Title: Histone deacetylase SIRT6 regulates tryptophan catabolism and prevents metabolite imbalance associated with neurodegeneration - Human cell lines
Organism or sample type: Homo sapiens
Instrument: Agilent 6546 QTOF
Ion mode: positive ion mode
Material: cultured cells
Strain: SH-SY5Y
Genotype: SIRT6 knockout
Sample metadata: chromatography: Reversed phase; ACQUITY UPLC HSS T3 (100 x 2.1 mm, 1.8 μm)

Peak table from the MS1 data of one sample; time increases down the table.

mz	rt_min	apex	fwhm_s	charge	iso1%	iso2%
288.191	7.27	3.2e4	4	-	-	-
318.165	7.27	2.9e4	6	-	-	-
340.147	7.27	2.7e4	5	-	-	-
474.254	7.27	2.6e4	5	-	-	-
378.167	7.27	2.5e4	8	-	-	-
200.091	7.29	6.5e4	5	-	-	-
174.022	7.29	6.3e4	8	-	-	-
223.094	7.29	6.3e4	5	-	-	-
452.242	7.29	6.2e4	6	2	55	-
288.122	7.29	3.8e4	5	-	-	-
235.670	7.29	3.1e4	9	-	-	-
183.101	7.29	2.8e4	6	-	-	-
233.128	7.29	2.2e4	10	-	-	-
330.072	7.29	1.9e4	133	-	-	-
218.138	7.29	1.8e4	10	-	-	-
89.507	7.31	1.3e5	129	-	-	-
421.174	7.31	1.0e5	5	1	26	-
383.228	7.31	9.6e4	9	1	23	-
455.159	7.34	9.1e4	6	-	-	-
422.158	7.34	9.0e4	4	-	-	-
404.148	7.34	3.3e4	5	-	-	-
350.169	7.34	2.7e4	8	-	-	-
426.130	7.34	2.6e4	5	-	-	-
190.089	7.34	2.3e4	5	-	-	-
578.918	7.34	1.8e4	123	-	-	-
334.139	7.36	1.3e5	5	1	20	-
320.123	7.36	1.2e5	6	1	20	-
493.195	7.36	5.0e4	9	-	-	-
264.081	7.36	3.6e4	5	-	-	-
258.073	7.36	2.8e4	5	-	-	-
368.178	7.36	1.8e4	5	-	-	-
217.097	7.38	6.5e4	4	-	-	-
253.115	7.38	5.5e4	5	-	-	-
367.201	7.38	3.9e4	5	-	-	-
231.133	7.38	3.7e4	5	-	-	-
512.270	7.38	2.7e4	10	1	28	-
477.230	7.40	6.8e4	6	1	24	-
73.065	7.40	3.7e4	6	-	-	-
402.233	7.40	3.2e4	6	-	-	-
320.160	7.40	2.8e4	9	-	-	-
614.289	7.42	1.4e5	8	2	65	-
262.110	7.42	1.1e5	5	-	-	-
378.215	7.42	8.9e4	5	-	-	-
455.249	7.42	6.3e4	8	1	28	-
625.279	7.42	6.0e4	5	2	57	-
283.126	7.42	5.8e4	5	-	-	-
261.144	7.42	5.4e4	5	-	-	-
357.285	7.42	3.3e4	5	-	-	-
457.264	7.42	2.8e4	18	1	32	-
385.316	7.42	2.5e4	5	-	-	-
636.271	7.42	2.3e4	5	2	51	-
292.102	7.42	2.1e4	6	-	-	-
115.075	7.42	1.9e4	6	-	-	-
215.125	7.44	1.3e5	11	1	11	-
267.112	7.44	1.0e5	5	1	20	-
488.307	7.44	4.6e4	5	-	-	-
408.229	7.44	2.4e4	5	-	-	-
172.956	7.44	2.1e4	123	-	-	-
816.396	7.44	2.0e4	5	-	-	-
432.279	7.46	1.2e5	5	1	21	-
257.114	7.46	7.8e4	5	1	18	-
399.126	7.46	7.6e4	5	-	-	-
415.253	7.46	5.7e4	5	1	27	-
357.705	7.46	4.6e4	5	2	42	-
453.209	7.46	2.9e4	5	-	-	-
289.162	7.46	2.1e4	14	-	-	-
257.099	7.46	2.0e4	5	-	-	-
463.183	7.46	1.9e4	5	-	-	-
319.171	7.46	1.8e4	5	-	-	-
378.165	7.48	5.3e4	6	1	26	-
379.221	7.48	4.1e4	8	2	39	-
404.195	7.48	3.8e4	5	2	38	-
572.328	7.48	3.3e4	5	-	-	-
290.196	7.48	3.3e4	6	-	-	-
302.149	7.48	3.2e4	5	-	-	-
152.032	7.48	1.8e4	128	-	-	-
236.163	7.50	5.1e4	6	-	-	-
321.987	7.50	3.5e4	129	-	-	-
691.325	7.50	2.2e4	6	2	71	-
178.086	7.50	2.0e4	19	-	-	-
211.144	7.52	8.4e4	6	-	-	-
301.474	7.52	6.2e4	129	-	-	-
253.115	7.52	6.0e4	5	-	-	-
385.244	7.52	5.2e4	6	-	-	-
304.211	7.52	4.4e4	5	-	-	-
328.222	7.52	3.9e4	5	-	-	-
231.132	7.52	3.9e4	8	-	-	-
391.741	7.52	2.0e4	6	-	-	-
251.087	7.52	1.7e4	6	-	-	-
334.139	7.54	1.3e5	6	1	20	-
724.865	7.54	1.9e4	5	-	-	-
399.259	7.54	1.7e4	10	-	-	-
451.214	7.57	1.4e5	6	1	22	-
287.146	7.57	6.4e4	5	-	-	-
521.256	7.57	5.1e4	6	1	41	-
514.228	7.57	4.8e4	5	-	-	-
282.190	7.57	4.4e4	5	-	-	-
444.736	7.57	4.1e4	4	2	50	-
888.465	7.57	3.6e4	5	-	-	-
342.238	7.57	3.6e4	10	1	21	-
502.322	7.57	3.5e4	5	-	-	-
483.235	7.57	2.9e4	5	-	-	-
280.960	7.57	2.3e4	124	-	-	-
558.276	7.59	3.5e4	5	1	28	-
443.249	7.59	3.4e4	9	1	26	-
571.344	7.59	2.1e4	5	-	-	-
417.213	7.59	1.9e4	6	-	-	-
202.047	7.61	1.2e5	5	1	13	-
368.677	7.61	9.7e4	5	2	43	-
476.305	7.61	8.3e4	5	-	-	-
161.034	7.61	5.9e4	5	-	-	-
601.333	7.61	5.1e4	6	1	34	-
459.279	7.61	4.3e4	5	-	-	-
455.158	7.61	4.1e4	4	-	-	-
105.033	7.61	3.7e4	5	-	-	-
224.029	7.61	3.3e4	5	-	-	-
139.051	7.61	2.7e4	5	-	-	-
151.035	7.61	2.1e4	125	-	-	-
330.238	7.61	2.0e4	6	-	-	-
206.055	7.61	2.0e4	125	-	-	-
497.235	7.61	1.9e4	4	-	-	-
303.141	7.61	1.8e4	10	-	-	-
279.170	7.63	5.0e4	5	-	-	-
690.976	7.63	4.0e4	8	-	-	-
327.078	7.63	3.6e4	6	-	-	-
251.125	7.63	3.5e4	5	-	-	-
403.188	7.63	3.5e4	5	-	-	-
153.052	7.63	3.4e4	8	-	-	-
191.008	7.63	2.9e4	8	-	-	-
232.992	7.63	2.7e4	9	-	-	-
442.265	7.63	2.4e4	10	-	-	-
267.042	7.63	2.2e4	8	-	-	-
104.070	7.63	1.7e4	70	-	-	-
284.110	7.65	1.1e5	5	-	-	-
297.087	7.65	5.4e4	6	-	-	-
262.128	7.65	4.8e4	6	-	-	-
275.106	7.65	3.5e4	6	-	-	-
797.711	7.65	2.5e4	6	3	94	-
212.106	7.65	2.4e4	5	-	-	-
805.372	7.65	2.2e4	6	-	-	-
187.060	7.65	2.0e4	5	-	-	-
258.170	7.67	7.6e4	6	1	15	-
367.669	7.67	6.9e4	5	-	-	-
446.260	7.67	6.0e4	6	1	27	-
379.069	7.67	5.8e4	5	-	-	-
554.317	7.67	3.0e4	8	1	30	-
255.156	7.67	2.5e4	5	-	-	-
202.180	7.67	1.9e4	5	-	-	-
111.117	7.69	6.1e4	5	-	-	-
565.282	7.69	4.9e4	5	1	31	-
465.193	7.69	2.4e4	8	-	-	-
360.191	7.69	1.8e4	14	-	-	-
595.792	7.69	1.7e4	5	-	-	-
495.240	7.71	1.0e5	6	1	25	-
302.149	7.71	6.9e4	10	-	-	-
425.275	7.71	4.1e4	9	1	23	-
180.102	7.71	3.5e4	5	-	-	-
302.196	7.71	3.2e4	10	1	19	-
202.084	7.71	3.0e4	9	-	-	-
167.013	7.71	2.9e4	144	-	-	-
601.809	7.71	2.7e4	5	2	64	-
320.217	7.71	2.4e4	5	-	-	-
160.097	7.71	2.1e4	5	-	-	-
490.285	7.71	2.1e4	5	-	-	-
267.131	7.73	5.6e4	5	-	-	-
520.332	7.73	5.0e4	5	-	-	-
245.149	7.73	2.9e4	5	-	-	-
414.224	7.73	2.3e4	5	-	-	-
229.104	7.75	1.1e5	6	-	-	-
173.079	7.75	2.0e4	112	-	-	-
287.001	7.75	1.7e4	5	-	-	-
274.108	7.77	1.2e5	5	-	-	-
481.210	7.77	9.3e4	6	1	27	-
279.170	7.77	6.1e4	6	-	-	-
160.042	7.77	2.9e4	5	-	-	-
242.109	7.77	2.4e4	5	-	-	-
194.117	7.77	2.3e4	51	-	-	-
81.520	7.79	1.4e5	133	-	-	-
264.195	7.79	7.7e4	5	-	-	-
73.532	7.79	7.3e4	130	-	-	-
150.128	7.79	5.0e4	6	-	-	-
609.308	7.79	4.4e4	5	-	-	-
421.151	7.79	3.4e4	5	-	-	-
295.128	7.79	3.3e4	5	-	-	-
458.169	7.79	2.9e4	6	2	37	-
549.269	7.79	2.8e4	5	-	-	-
258.115	7.82	7.2e4	11	1	16	-
338.168	7.82	6.3e4	5	-	-	-
317.110	7.82	3.7e4	5	-	-	-
290.232	7.82	3.5e4	5	-	-	-
316.186	7.82	3.2e4	5	-	-	-
491.286	7.82	2.7e4	8	-	-	-
539.266	7.84	7.8e4	5	1	25	-
374.228	7.84	5.7e4	6	1	23	13
296.151	7.84	4.0e4	4	-	-	-
500.318	7.84	3.6e4	5	-	-	-
358.196	7.84	2.6e4	6	-	-	-
380.179	7.84	2.1e4	10	-	-	-
509.220	7.84	2.1e4	6	-	-	-
360.212	7.86	6.5e4	6	1	20	10
